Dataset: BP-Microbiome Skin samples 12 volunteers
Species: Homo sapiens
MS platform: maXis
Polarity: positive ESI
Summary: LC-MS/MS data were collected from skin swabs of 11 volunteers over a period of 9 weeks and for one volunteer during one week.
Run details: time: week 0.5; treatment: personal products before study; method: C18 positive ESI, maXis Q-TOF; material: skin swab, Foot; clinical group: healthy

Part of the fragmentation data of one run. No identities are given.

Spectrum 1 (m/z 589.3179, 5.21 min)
|ProductMz|RA|
|---|---|
|157.097|438|
|171.099|340|
|175.110|360|
|184.101|314|
|185.092|381|
|273.866|288|
|383.219|705|
|384.223|283|
|397.228|355|
|401.223|999|
|402.110|293|
|402.220|757|
|416.242|711|
|553.292|402|
|553.318|474|
|571.312|556|
|573.344|293|
|589.320|397|

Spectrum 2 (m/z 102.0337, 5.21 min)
|ProductMz|RA|
|---|---|
|88.024|999|
|88.108|244|
|91.021|407|
|97.030|466|
|99.855|215|
|100.034|592|

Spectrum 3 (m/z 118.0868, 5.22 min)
|ProductMz|RA|
|---|---|
|83.242|92|
|100.022|191|
|112.500|21|
|118.088|999|

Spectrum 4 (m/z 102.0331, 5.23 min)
|ProductMz|RA|
|---|---|
|79.015|999|
|84.956|457|
|88.021|576|
|89.025|474|
|97.030|838|

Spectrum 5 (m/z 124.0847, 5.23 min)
|ProductMz|RA|
|---|---|
|91.028|999|
|121.031|42|

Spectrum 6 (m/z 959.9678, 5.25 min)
|ProductMz|RA|
|---|---|
|252.142|708|
|258.172|490|
|309.213|418|
|403.212|427|
|437.299|454|
|447.060|518|
|550.290|481|
|670.422|681|
|691.901|472|
|692.404|445|
|699.257|572|
|759.280|463|
|853.271|445|
|854.689|590|
|882.660|436|
|883.705|436|
|921.141|445|
|959.979|999|

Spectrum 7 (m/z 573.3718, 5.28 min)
|ProductMz|RA|
|---|---|
|140.068|503|
|143.101|535|
|172.100|440|
|227.063|527|
|227.131|999|
|259.144|464|
|293.219|425|
|369.276|519|
|387.236|739|
|388.240|653|
|411.243|496|
|415.232|425|
|509.820|551|
|539.316|779|
|541.317|456|
|555.347|448|
|557.328|708|
|557.411|464|

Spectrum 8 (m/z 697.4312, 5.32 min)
|ProductMz|RA|
|---|---|
|242.160|305|
|291.200|475|
|292.232|425|
|293.181|404|
|293.209|340|
|337.113|354|
|340.193|418|
|358.958|397|
|370.224|446|
|372.945|340|
|379.174|333|
|436.908|347|
|487.267|432|
|519.085|347|
|598.062|340|
|663.347|305|
|680.452|496|
|697.431|999|

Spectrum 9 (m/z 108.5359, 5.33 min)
|ProductMz|RA|
|---|---|
|87.005|531|
|88.024|347|
|96.510|358|
|98.248|163|
|98.388|105|
|98.511|999|
|98.720|326|

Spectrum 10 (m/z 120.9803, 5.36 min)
|ProductMz|RA|
|---|---|
|82.952|311|
|84.959|999|
|103.973|720|

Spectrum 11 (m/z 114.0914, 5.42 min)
|ProductMz|RA|
|---|---|
|96.081|372|
|114.091|999|

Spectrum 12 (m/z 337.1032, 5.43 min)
|ProductMz|RA|
|---|---|
|199.100|625|
|203.103|538|
|204.091|394|
|214.146|749|
|270.963|461|
|284.190|509|
|296.140|250|
|319.273|423|
|321.137|365|
|335.214|490|
|337.100|999|

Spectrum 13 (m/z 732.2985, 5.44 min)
|ProductMz|RA|
|---|---|
|137.055|348|
|145.030|335|
|177.054|999|
|178.061|335|
|189.081|368|
|203.106|368|
|227.127|421|
|245.136|381|
|246.155|427|
|384.192|388|
|391.211|375|
|415.170|361|
|449.290|329|
|521.221|447|
|595.309|342|
|673.266|335|
|679.937|348|
|729.370|355|

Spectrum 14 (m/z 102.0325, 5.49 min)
|ProductMz|RA|
|---|---|
|78.921|416|
|89.977|197|
|91.026|452|
|97.027|999|

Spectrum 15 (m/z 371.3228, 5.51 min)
|ProductMz|RA|
|---|---|
|132.989|243|
|153.094|247|
|163.106|147|
|163.937|202|
|189.089|220|
|268.261|999|
|269.268|454|
|292.236|234|
|302.222|160|
|307.188|69|
|319.142|234|
|321.233|197|
|363.969|160|
|371.326|170|

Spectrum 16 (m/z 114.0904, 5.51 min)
|ProductMz|RA|
|---|---|
|90.536|41|
|92.044|387|
|111.019|122|
|114.089|999|

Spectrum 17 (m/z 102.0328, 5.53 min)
|ProductMz|RA|
|---|---|
|79.016|674|
|88.027|999|
|91.990|433|
|97.026|759|

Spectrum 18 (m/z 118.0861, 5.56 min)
|ProductMz|RA|
|---|---|
|115.546|195|
|118.084|999|

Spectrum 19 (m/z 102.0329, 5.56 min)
|ProductMz|RA|
|---|---|
|80.032|472|
|88.022|999|
|97.026|937|
|100.027|465|

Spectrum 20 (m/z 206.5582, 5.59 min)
|ProductMz|RA|
|---|---|
|105.032|999|
|106.040|114|
|110.105|182|
|144.998|195|
|160.988|245|
|167.034|144|
|179.001|258|
|191.161|199|
|195.007|123|
|195.050|520|
|197.012|229|
|204.056|300|

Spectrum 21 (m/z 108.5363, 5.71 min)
|ProductMz|RA|
|---|---|
|95.010|999|
|96.009|982|
|99.139|483|

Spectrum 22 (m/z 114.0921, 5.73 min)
|ProductMz|RA|
|---|---|
|96.083|188|
|114.091|999|

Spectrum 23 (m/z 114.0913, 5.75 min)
|ProductMz|RA|
|---|---|
|76.976|34|
|114.091|999|

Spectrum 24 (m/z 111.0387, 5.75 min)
|ProductMz|RA|
|---|---|
|87.002|999|
|88.023|828|
|88.079|368|

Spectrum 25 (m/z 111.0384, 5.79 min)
|ProductMz|RA|
|---|---|
|74.977|666|
|77.998|925|
|79.016|715|
|87.004|913|
|88.020|863|
|97.029|826|
|98.939|999|
|99.013|851|
|99.954|358|

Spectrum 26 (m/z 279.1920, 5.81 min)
|ProductMz|RA|
|---|---|
|97.099|508|
|121.104|403|
|124.039|500|
|153.020|219|
|190.036|500|
|205.080|403|
|207.092|447|
|216.901|552|
|219.058|324|
|246.114|166|
|249.931|438|
|263.266|202|
|279.191|999|

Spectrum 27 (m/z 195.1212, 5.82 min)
|ProductMz|RA|
|---|---|
|101.098|369|
|112.012|467|
|125.058|393|
|133.093|377|
|136.072|999|
|136.974|475|
|195.118|500|

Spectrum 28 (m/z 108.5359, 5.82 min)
|ProductMz|RA|
|---|---|
|97.532|512|
|98.512|999|

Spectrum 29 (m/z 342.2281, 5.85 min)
|ProductMz|RA|
|---|---|
|107.089|357|
|128.153|237|
|136.070|215|
|165.092|250|
|181.084|224|
|207.169|228|
|231.130|202|
|245.251|469|
|255.251|194|
|257.023|310|
|262.267|349|
|268.185|190|
|279.119|280|
|282.273|999|
|299.251|241|
|307.045|215|
|322.309|280|
|323.318|323|

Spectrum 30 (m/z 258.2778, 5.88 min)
|ProductMz|RA|
|---|---|
|135.116|137|
|193.198|128|
|212.847|19|
|221.069|156|
|240.138|115|
|240.268|128|
|243.111|150|
|243.173|134|
|258.275|999|

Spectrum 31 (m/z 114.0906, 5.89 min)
|ProductMz|RA|
|---|---|
|113.058|229|
|114.090|999|

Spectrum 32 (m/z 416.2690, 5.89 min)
|ProductMz|RA|
|---|---|
|133.063|836|
|156.105|481|
|174.984|563|
|176.069|409|
|227.206|636|
|234.911|563|
|299.186|418|
|319.290|999|
|336.304|999|
|339.105|463|
|348.326|463|
|348.352|409|
|353.159|400|
|362.110|381|
|378.339|490|
|397.261|436|
|399.297|500|
|401.369|527|

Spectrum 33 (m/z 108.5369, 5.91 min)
|ProductMz|RA|
|---|---|
|78.633|22|
|86.503|242|
|98.510|999|
|100.077|134|

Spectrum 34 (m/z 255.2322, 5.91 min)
|ProductMz|RA|
|---|---|
|90.983|547|
|97.101|539|
|103.073|287|
|111.075|417|
|149.125|374|
|156.923|391|
|163.139|434|
|167.150|348|
|212.995|269|
|219.199|382|
|237.222|999|
|238.226|365|
|239.152|799|
|255.229|625|

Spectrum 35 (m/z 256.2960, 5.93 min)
|ProductMz|RA|
|---|---|
|89.055|213|
|105.033|241|
|129.096|135|
|237.214|390|
|239.870|142|
|240.132|135|
|256.299|999|

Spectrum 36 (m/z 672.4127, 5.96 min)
|ProductMz|RA|
|---|---|
|97.028|454|
|137.144|461|
|163.061|454|
|193.132|475|
|242.154|370|
|271.159|363|
|313.270|517|
|326.119|426|
|331.287|999|
|359.143|475|
|360.199|468|
|369.165|391|
|376.161|370|
|496.292|447|
|511.338|524|
|627.379|426|
|650.843|391|
|655.430|426|

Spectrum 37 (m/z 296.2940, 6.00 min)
|ProductMz|RA|
|---|---|
|91.049|189|
|107.087|259|
|194.937|272|
|230.904|314|
|235.976|321|
|239.240|419|
|240.141|63|
|244.875|363|
|273.150|510|
|279.242|161|
|279.704|238|
|296.298|999|

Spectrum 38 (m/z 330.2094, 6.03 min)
|ProductMz|RA|
|---|---|
|105.076|453|
|149.056|999|
|238.923|472|
|268.254|527|
|282.881|583|
|283.169|296|
|308.901|453|
|313.203|574|

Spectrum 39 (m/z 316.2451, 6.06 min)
|ProductMz|RA|
|---|---|
|89.057|392|
|132.987|562|
|133.070|252|
|149.056|999|
|149.133|303|
|150.025|400|
|156.147|407|
|162.105|252|
|163.073|481|
|187.110|303|
|205.123|407|
|225.095|392|
|265.131|340|
|279.225|311|
|281.866|348|
|299.182|414|
|299.251|340|

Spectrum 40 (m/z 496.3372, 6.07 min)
|ProductMz|RA|
|---|---|
|104.108|251|
|171.108|155|
|182.940|232|
|184.071|999|
|185.073|192|
|217.144|177|
|246.935|199|
|269.196|162|
|278.227|162|
|326.267|232|
|430.891|159|
|452.163|177|
|463.252|166|
|474.292|195|
|482.741|240|
|493.263|195|
|494.270|203|
|496.345|748|

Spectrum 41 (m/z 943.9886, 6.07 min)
|ProductMz|RA|
|---|---|
|143.130|736|
|235.171|563|
|377.327|500|
|389.008|508|
|451.256|381|
|495.168|508|
|544.355|381|
|609.346|381|
|648.557|445|
|685.432|399|
|692.445|481|
|724.402|399|
|820.259|527|
|888.469|418|
|895.505|463|
|907.520|508|
|940.928|536|
|943.991|999|

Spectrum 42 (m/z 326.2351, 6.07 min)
|ProductMz|RA|
|---|---|
|97.097|670|
|109.025|394|
|185.157|578|
|217.124|736|
|222.067|473|
|225.173|617|
|243.154|276|
|245.227|762|
|249.177|525|
|262.316|263|
|267.153|525|
|270.803|276|
|281.306|381|
|287.053|775|
|290.265|460|
|291.197|368|
|308.207|578|
|309.230|999|

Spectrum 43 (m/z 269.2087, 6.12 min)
|ProductMz|RA|
|---|---|
|95.088|495|
|149.133|354|
|228.921|371|
|253.147|504|
|253.211|424|
|256.136|239|
|269.207|999|

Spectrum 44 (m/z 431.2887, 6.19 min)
|ProductMz|RA|
|---|---|
|113.130|146|
|137.144|143|
|151.098|168|
|151.120|111|
|155.881|238|
|231.058|165|
|305.894|127|
|307.265|120|
|333.297|999|
|334.304|289|
|351.335|209|
|388.828|111|
|397.179|133|
|397.305|133|
|412.368|155|
|416.261|165|
|421.301|136|
|429.330|140|

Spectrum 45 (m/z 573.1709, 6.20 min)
|ProductMz|RA|
|---|---|
|89.060|131|
|140.062|110|
|205.154|114|
|212.135|116|
|221.158|108|
|227.197|199|
|233.079|143|
|328.987|114|
|346.134|106|
|351.335|166|
|371.162|199|
|381.089|150|
|404.234|108|
|415.195|114|
|474.140|112|
|537.365|118|
|567.329|133|
|573.172|999|

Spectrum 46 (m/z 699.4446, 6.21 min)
|ProductMz|RA|
|---|---|
|109.065|209|
|166.093|185|
|189.136|219|
|215.138|202|
|221.134|192|
|229.155|219|
|233.181|182|
|249.080|182|
|255.232|185|
|289.182|219|
|340.146|229|
|369.180|185|
|371.178|195|
|398.233|182|
|453.281|192|
|622.414|262|
|696.159|185|
|699.444|999|

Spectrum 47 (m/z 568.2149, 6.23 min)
|ProductMz|RA|
|---|---|
|105.032|111|
|149.060|999|
|151.072|129|
|193.082|306|
|193.107|121|
|212.923|97|
|213.120|111|
|264.235|125|
|267.151|109|
|278.880|105|
|341.101|341|
|342.115|185|
|343.111|99|
|359.392|121|
|435.949|107|
|443.335|119|
|501.245|111|
|565.314|99|

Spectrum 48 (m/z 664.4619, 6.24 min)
|ProductMz|RA|
|---|---|
|119.916|388|
|140.071|457|
|167.065|342|
|167.150|325|
|175.086|320|
|195.107|400|
|245.158|325|
|255.227|331|
|278.231|354|
|289.199|400|
|345.121|320|
|371.166|451|
|424.822|428|
|448.359|382|
|459.230|400|
|520.250|405|
|647.453|462|
|664.468|999|

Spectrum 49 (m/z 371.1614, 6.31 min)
|ProductMz|RA|
|---|---|
|105.034|176|
|175.178|145|
|182.121|126|
|211.140|194|
|233.227|123|
|253.074|163|
|296.291|173|
|297.301|114|
|305.248|151|
|325.269|166|
|331.212|102|
|346.197|114|
|354.270|126|
|355.172|136|
|361.207|154|
|368.440|142|
|369.311|139|
|371.162|999|

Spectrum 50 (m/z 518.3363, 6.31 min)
|ProductMz|RA|
|---|---|
|127.108|392|
|177.115|369|
|189.139|329|
|214.120|380|
|221.129|318|
|239.148|363|
|261.193|375|
|339.915|307|
|343.218|312|
|371.156|477|
|375.402|318|
|421.349|999|
|422.368|647|
|438.378|948|
|439.384|545|
|440.255|363|
|443.331|307|
|502.342|318|

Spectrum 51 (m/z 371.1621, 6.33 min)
|ProductMz|RA|
|---|---|
|102.064|164|
|163.076|47|
|253.156|172|
|261.065|187|
|273.189|156|
|279.219|133|
|299.251|156|
|303.022|117|
|324.330|183|
|328.201|129|
|354.258|156|
|362.704|207|
|371.160|999|

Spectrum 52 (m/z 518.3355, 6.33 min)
|ProductMz|RA|
|---|---|
|89.059|283|
|109.104|242|
|123.074|246|
|126.096|333|
|133.087|283|
|151.098|265|
|179.131|246|
|227.134|392|
|239.146|383|
|243.086|301|
|325.237|283|
|371.158|283|
|421.345|812|
|438.382|999|
|439.370|269|
|451.036|255|
|499.330|301|
|500.370|265|

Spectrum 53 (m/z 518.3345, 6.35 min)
|ProductMz|RA|
|---|---|
|133.089|295|
|151.094|208|
|162.987|256|
|165.054|236|
|176.103|212|
|231.127|224|
|247.208|236|
|271.163|248|
|278.120|279|
|311.275|216|
|313.225|208|
|421.344|437|
|422.348|350|
|438.376|999|
|467.321|252|
|483.685|224|
|498.065|205|
|501.113|256|

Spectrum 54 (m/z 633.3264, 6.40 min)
|ProductMz|RA|
|---|---|
|125.098|249|
|309.192|203|
|334.992|228|
|337.201|294|
|337.252|265|
|364.186|199|
|371.296|207|
|404.206|245|
|427.197|245|
|432.250|224|
|451.331|211|
|457.217|236|
|488.216|228|
|513.362|286|
|529.399|216|
|573.068|207|
|626.442|216|
|633.323|999|

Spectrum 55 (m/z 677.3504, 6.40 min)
|ProductMz|RA|
|---|---|
|154.094|194|
|174.101|225|
|183.118|191|
|211.143|188|
|247.201|177|
|270.989|174|
|271.264|194|
|283.123|174|
|289.209|188|
|345.206|184|
|419.206|191|
|433.298|177|
|489.112|188|
|535.330|174|
|558.410|235|
|625.378|194|
|636.714|181|
|677.345|999|

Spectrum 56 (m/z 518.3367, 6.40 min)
|ProductMz|RA|
|---|---|
|89.061|822|
|133.084|999|
|135.112|372|
|139.108|402|
|152.104|390|
|175.094|353|
|193.099|372|
|199.137|372|
|231.112|609|
|245.139|414|
|254.138|420|
|291.251|396|
|311.713|445|
|330.733|487|
|333.716|402|
|378.227|378|
|415.263|414|
|421.356|786|

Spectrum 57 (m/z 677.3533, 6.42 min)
|ProductMz|RA|
|---|---|
|109.110|182|
|133.100|176|
|135.078|163|
|147.086|179|
|191.139|163|
|221.108|173|
|241.082|176|
|253.200|173|
|307.007|166|
|363.246|225|
|394.291|244|
|469.345|170|
|554.396|216|
|557.399|166|
|597.462|170|
|609.340|256|
|641.327|163|
|677.352|999|

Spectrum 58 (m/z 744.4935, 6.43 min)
|ProductMz|RA|
|---|---|
|87.041|390|
|119.080|384|
|128.151|436|
|133.086|999|
|135.086|430|
|135.114|370|
|153.126|377|
|177.112|569|
|177.136|443|
|233.120|483|
|247.141|384|
|247.206|648|
|253.144|410|
|265.234|344|
|295.149|397|
|362.734|384|
|671.400|351|
|679.418|377|

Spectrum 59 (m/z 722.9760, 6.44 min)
|ProductMz|RA|
|---|---|
|89.058|547|
|117.094|481|
|124.079|533|
|133.088|570|
|133.113|636|
|177.107|473|
|243.139|533|
|245.189|466|
|247.207|636|
|291.231|747|
|337.226|481|
|452.320|466|
|602.431|503|
|683.420|651|
|713.958|459|
|715.478|525|
|719.514|688|
|721.369|999|

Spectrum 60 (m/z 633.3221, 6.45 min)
|ProductMz|RA|
|---|---|
|85.106|160|
|89.058|129|
|109.102|143|
|134.078|137|
|217.167|149|
|250.160|124|
|307.237|124|
|313.108|122|
|342.202|168|
|401.277|137|
|513.366|226|
|530.360|122|
|537.346|143|
|538.365|133|
|554.370|137|
|595.430|143|
|629.401|176|
|633.318|999|

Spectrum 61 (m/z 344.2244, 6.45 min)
|ProductMz|RA|
|---|---|
|85.064|660|
|103.056|467|
|140.069|449|
|145.149|422|
|151.111|449|
|152.151|394|
|163.073|440|
|186.032|513|
|187.080|458|
|217.071|412|
|217.103|348|
|241.233|321|
|248.246|513|
|278.907|431|
|286.299|477|
|327.192|999|
|327.222|422|
|335.407|321|

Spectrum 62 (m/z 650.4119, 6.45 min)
|ProductMz|RA|
|---|---|
|117.094|352|
|133.047|290|
|133.086|502|
|174.106|419|
|177.119|295|
|183.212|326|
|197.097|300|
|210.136|274|
|236.098|326|
|268.048|295|
|340.226|326|
|366.850|280|
|371.160|399|
|400.259|280|
|488.308|285|
|554.139|357|
|570.461|999|
|571.461|430|

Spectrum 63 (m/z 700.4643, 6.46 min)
|ProductMz|RA|
|---|---|
|107.087|379|
|115.070|349|
|117.092|361|
|123.061|355|
|133.081|500|
|259.131|475|
|344.225|457|
|372.167|397|
|451.272|439|
|537.323|379|
|541.918|391|
|606.400|518|
|615.312|373|
|663.440|409|
|683.445|361|
|694.942|427|
|697.411|548|
|700.469|999|

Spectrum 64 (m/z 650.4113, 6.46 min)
|ProductMz|RA|
|---|---|
|113.058|361|
|121.101|427|
|131.069|414|
|133.084|683|
|177.115|375|
|228.229|368|
|248.208|388|
|265.186|414|
|330.741|434|
|371.237|427|
|425.309|532|
|451.243|447|
|515.328|388|
|570.453|999|
|571.453|513|
|572.454|657|
|581.412|434|
|595.343|388|

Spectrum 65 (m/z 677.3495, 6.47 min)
|ProductMz|RA|
|---|---|
|121.123|257|
|134.092|222|
|135.102|185|
|140.071|200|
|159.109|200|
|171.124|185|
|209.163|188|
|227.125|188|
|245.189|188|
|318.869|188|
|330.734|207|
|481.292|197|
|557.416|257|
|558.429|307|
|587.983|219|
|658.472|235|
|670.436|320|
|677.354|999|

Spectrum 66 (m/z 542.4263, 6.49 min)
|ProductMz|RA|
|---|---|
|117.099|340|
|131.066|277|
|133.087|601|
|134.088|309|
|169.114|340|
|201.159|303|
|206.089|277|
|213.109|314|
|244.238|314|
|296.198|282|
|371.234|282|
|376.821|345|
|410.187|324|
|525.397|555|
|526.396|392|
|526.431|366|
|539.423|309|
|542.427|999|

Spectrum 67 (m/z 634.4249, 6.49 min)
|ProductMz|RA|
|---|---|
|133.087|588|
|150.135|607|
|163.104|627|
|165.093|539|
|226.775|637|
|235.134|656|
|261.145|548|
|289.223|607|
|291.233|774|
|333.190|548|
|338.118|519|
|499.197|637|
|554.369|588|
|572.893|646|
|589.035|559|
|597.353|666|
|632.398|568|
|634.416|999|

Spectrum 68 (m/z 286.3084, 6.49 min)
|ProductMz|RA|
|---|---|
|95.086|357|
|211.097|318|
|240.228|165|
|253.213|284|
|268.303|364|
|270.858|53|
|271.248|463|
|286.311|999|

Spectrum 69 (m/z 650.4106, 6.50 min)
|ProductMz|RA|
|---|---|
|133.083|273|
|184.070|300|
|201.165|255|
|227.128|224|
|245.146|278|
|293.178|233|
|318.191|251|
|343.874|251|
|419.838|229|
|423.332|273|
|497.112|229|
|542.039|291|
|553.422|211|
|569.586|220|
|570.459|999|
|571.450|215|
|647.895|273|
|648.421|246|

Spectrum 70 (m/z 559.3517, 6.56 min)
|ProductMz|RA|
|---|---|
|89.061|495|
|133.086|999|
|177.152|589|
|195.971|589|
|210.116|478|
|245.083|487|
|265.153|478|
|269.059|384|
|316.233|427|
|331.375|435|
|350.136|401|
|386.184|452|
|397.234|393|
|466.398|452|
|493.329|418|
|521.355|401|
|542.335|478|
|556.439|401|

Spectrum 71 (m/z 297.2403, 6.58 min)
|ProductMz|RA|
|---|---|
|97.103|410|
|139.113|480|
|147.117|472|
|151.142|689|
|154.040|318|
|154.129|426|
|163.147|488|
|169.122|434|
|183.140|542|
|184.139|302|
|191.139|325|
|202.863|333|
|235.250|287|
|236.936|418|
|252.240|387|
|279.235|999|
|281.139|488|
|281.242|287|

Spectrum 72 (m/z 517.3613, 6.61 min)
|ProductMz|RA|
|---|---|
|113.127|219|
|133.082|208|
|173.033|212|
|199.128|208|
|226.218|212|
|245.114|223|
|324.325|325|
|346.303|458|
|434.667|204|
|442.349|266|
|449.365|999|
|450.367|376|
|453.153|219|
|464.758|262|
|481.364|270|
|498.384|208|
|499.005|215|
|515.275|215|

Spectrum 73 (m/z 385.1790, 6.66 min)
|ProductMz|RA|
|---|---|
|196.096|312|
|246.239|201|
|263.072|236|
|291.081|241|
|335.159|174|
|354.329|192|
|356.214|178|
|360.232|134|
|383.265|129|
|385.177|999|

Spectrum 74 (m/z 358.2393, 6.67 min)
|ProductMz|RA|
|---|---|
|91.053|569|
|105.068|639|
|155.103|529|
|163.068|509|
|163.116|519|
|183.885|180|
|199.025|330|
|213.149|460|
|242.185|480|
|249.265|470|
|319.227|240|
|326.370|440|
|331.222|130|
|339.328|380|
|341.188|330|
|341.213|999|
|342.228|330|
